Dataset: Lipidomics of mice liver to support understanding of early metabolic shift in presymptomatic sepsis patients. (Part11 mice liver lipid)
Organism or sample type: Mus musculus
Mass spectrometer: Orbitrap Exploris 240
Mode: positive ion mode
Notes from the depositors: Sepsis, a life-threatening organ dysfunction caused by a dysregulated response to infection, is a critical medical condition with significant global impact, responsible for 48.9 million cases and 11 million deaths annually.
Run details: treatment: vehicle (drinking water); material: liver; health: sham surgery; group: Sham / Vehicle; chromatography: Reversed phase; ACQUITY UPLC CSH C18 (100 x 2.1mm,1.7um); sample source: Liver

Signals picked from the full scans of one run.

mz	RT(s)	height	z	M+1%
243.183	33	1.0e7	2	28
485.359	33	8.4e6	1	29
384.772	34	5.1e6	2	42
202.180	35	1.7e7	1	12
316.212	35	2.7e7	1	17
599.390	36	1.2e7	-	-
279.116	36	8.8e6	-	-
300.199	36	5.3e6	-	-
221.111	37	6.3e8	1	12
220.089	37	5.6e7	1	19
240.080	37	4.7e6	-	-
238.099	38	2.1e9	1	14
207.057	38	1.0e8	1	11
202.078	38	5.4e7	1	11
203.086	38	1.2e7	-	-
239.097	38	7.6e6	-	-
224.084	39	1.3e7	-	-
430.244	39	8.1e6	-	-
205.079	42	3.6e7	1	12
449.349	44	1.7e7	1	27
393.286	44	8.4e6	1	25
376.259	44	7.4e6	-	-
460.269	44	2.5e8	1	30
202.078	44	3.1e7	1	11
453.167	44	2.5e7	1	22
652.304	44	1.5e7	1	32
437.193	44	1.2e7	1	21
867.372	44	4.9e6	-	-
415.211	45	6.3e8	1	26
488.301	45	3.2e8	1	31
432.238	45	2.1e8	1	28
474.285	45	5.4e7	1	28
846.442	45	2.5e7	1	61
281.138	45	1.9e7	1	14
458.254	45	1.9e7	1	28
295.118	45	1.0e7	1	17
397.201	45	8.0e6	-	-
203.086	45	5.0e6	-	-
502.316	45	4.8e6	1	42
223.064	53	1.1e7	-	-
568.340	59	1.3e8	1	33
544.340	62	1.1e8	1	31
526.293	62	2.3e7	1	28
494.324	63	8.5e6	1	29
520.340	64	1.5e8	1	29
297.082	64	1.3e8	-	-
299.062	64	4.6e7	1	21
298.082	64	2.6e7	-	-
434.170	64	2.4e7	1	33
225.043	64	1.1e7	-	-
224.063	64	9.6e6	1	11
225.060	64	9.1e6	-	-
355.070	64	8.7e6	1	27
223.064	65	7.9e7	-	-
389.112	65	7.8e7	1	32
371.101	65	4.1e7	1	30
299.078	65	1.7e7	1	14
281.051	65	1.4e7	-	-
411.094	65	1.0e7	1	34
427.068	65	8.9e6	1	30
202.078	65	7.1e6	1	11
502.293	65	1.5e7	1	27
400.415	69	5.4e6	1	26
546.355	70	1.5e7	1	32
356.389	73	4.4e7	1	25
522.355	80	4.6e7	1	30
496.340	80	2.9e8	1	27
518.322	80	1.3e7	1	22
454.293	84	1.1e7	1	31
529.399	84	9.9e6	1	29
463.131	85	4.9e8	1	42
371.101	85	2.4e8	1	33
297.082	85	2.1e8	-	-
445.120	85	1.8e8	1	38
223.064	85	1.7e8	-	-
480.157	85	1.0e8	1	42
508.188	85	9.8e7	1	43
299.062	85	8.3e7	-	-
298.082	85	4.5e7	-	-
281.051	85	2.9e7	-	-
355.070	85	2.8e7	1	26
299.078	85	2.7e7	1	15
485.112	85	2.7e7	1	39
224.062	85	2.1e7	1	11
202.078	85	2.1e7	1	12
225.043	85	2.1e7	-	-
225.060	85	1.8e7	-	-
501.086	85	1.8e7	1	46
300.061	85	1.8e7	-	-
522.204	85	1.2e7	-	-
429.089	85	1.1e7	1	34
301.058	85	1.1e7	1	13
467.125	85	1.0e7	1	24
523.205	85	6.7e6	-	-
248.059	85	6.4e6	-	-
227.022	85	5.9e6	-	-
203.086	86	4.7e6	-	-
480.308	89	1.1e7	1	29
523.097	91	5.7e6	1	51
355.070	94	5.2e6	1	29
524.371	114	7.2e7	1	29
575.105	119	2.0e7	1	58
568.191	119	6.8e6	-	-
224.063	119	5.9e6	-	-
225.061	119	5.4e6	-	-
227.022	119	5.3e6	-	-
554.176	120	1.2e9	1	50
371.101	120	1.0e9	1	31
537.149	120	2.7e8	1	51
582.207	120	1.4e8	1	49
519.139	120	1.0e8	1	47
355.070	120	8.2e7	1	28
223.064	120	4.4e7	-	-
202.078	120	4.3e7	1	12
559.131	120	2.3e7	1	41
596.223	120	2.0e7	1	49
445.120	120	1.7e7	1	37
315.093	120	1.3e7	1	28
375.094	120	1.3e7	1	23
299.062	120	1.3e7	1	19
225.043	120	1.3e7	-	-
297.082	120	1.2e7	1	23
285.010	120	6.7e6	-	-
281.052	120	5.8e6	-	-
482.324	121	1.8e7	1	30
203.086	121	9.2e6	-	-
686.574	130	1.1e7	1	44
691.529	130	1.0e7	1	41
353.266	130	5.4e6	1	22
745.513	130	5.1e6	1	41
371.101	134	7.3e7	1	32
355.070	134	1.0e7	1	28
440.410	135	4.5e7	1	30
540.124	136	5.7e6	1	46
429.089	145	1.0e7	1	39
582.207	145	8.9e6	1	50
447.099	156	4.7e6	1	39
225.060	174	1.5e7	-	-
634.151	174	1.1e7	-	-
241.074	174	9.7e6	-	-
630.261	174	5.1e6	-	-
684.258	174	5.1e6	-	-
628.194	175	2.3e9	1	61
371.101	175	2.2e8	1	31
611.168	175	1.1e8	1	56
445.120	175	6.4e7	1	46
593.158	175	5.5e7	1	56
202.078	175	4.8e7	1	12
355.070	175	3.8e7	1	33
649.124	175	2.2e7	-	-
670.242	175	1.6e7	1	67
389.112	175	1.5e7	1	31
225.043	175	1.1e7	-	-
651.123	175	9.6e6	1	59
299.061	175	7.9e6	-	-
635.149	175	7.6e6	1	43
285.009	175	7.2e6	-	-
268.978	175	5.1e6	-	-
429.089	175	5.0e6	-	-
223.064	175	1.5e8	-	-
224.062	175	1.9e7	1	13
633.150	175	1.6e7	-	-
203.086	175	1.0e7	-	-
297.083	175	6.6e6	-	-
656.226	176	1.4e8	1	60
642.210	176	5.4e6	1	51
650.125	177	1.1e7	-	-
614.142	182	5.4e6	1	53
381.298	188	1.5e7	1	25
742.637	188	1.1e7	1	42
747.592	188	6.1e6	1	47
801.576	188	5.4e6	1	45
614.142	192	2.3e7	1	56
550.236	193	1.1e7	1	44
445.120	194	1.4e8	1	42
522.204	194	1.3e8	1	46
429.089	194	6.5e6	1	40
554.176	196	3.8e7	1	48
519.139	196	2.3e7	1	47
447.099	196	7.6e6	1	36
503.108	196	7.4e6	1	44
559.131	196	6.3e6	1	47
468.441	196	2.6e7	1	32
582.207	196	6.9e6	1	56
524.130	196	6.1e6	1	50
656.226	197	7.1e6	1	61
611.168	197	5.6e6	-	-
371.316	199	3.0e7	1	25
393.298	199	1.3e7	1	24
444.405	199	6.3e6	1	28
416.374	200	9.5e6	1	27
371.101	205	3.7e7	1	30
478.178	205	3.6e7	1	43
297.082	205	6.0e6	-	-
656.226	206	8.5e6	1	58
593.158	206	5.8e6	1	55
431.068	206	5.2e6	1	34
538.145	207	1.1e7	1	48
521.118	207	4.7e6	1	43
538.145	214	1.6e8	1	49
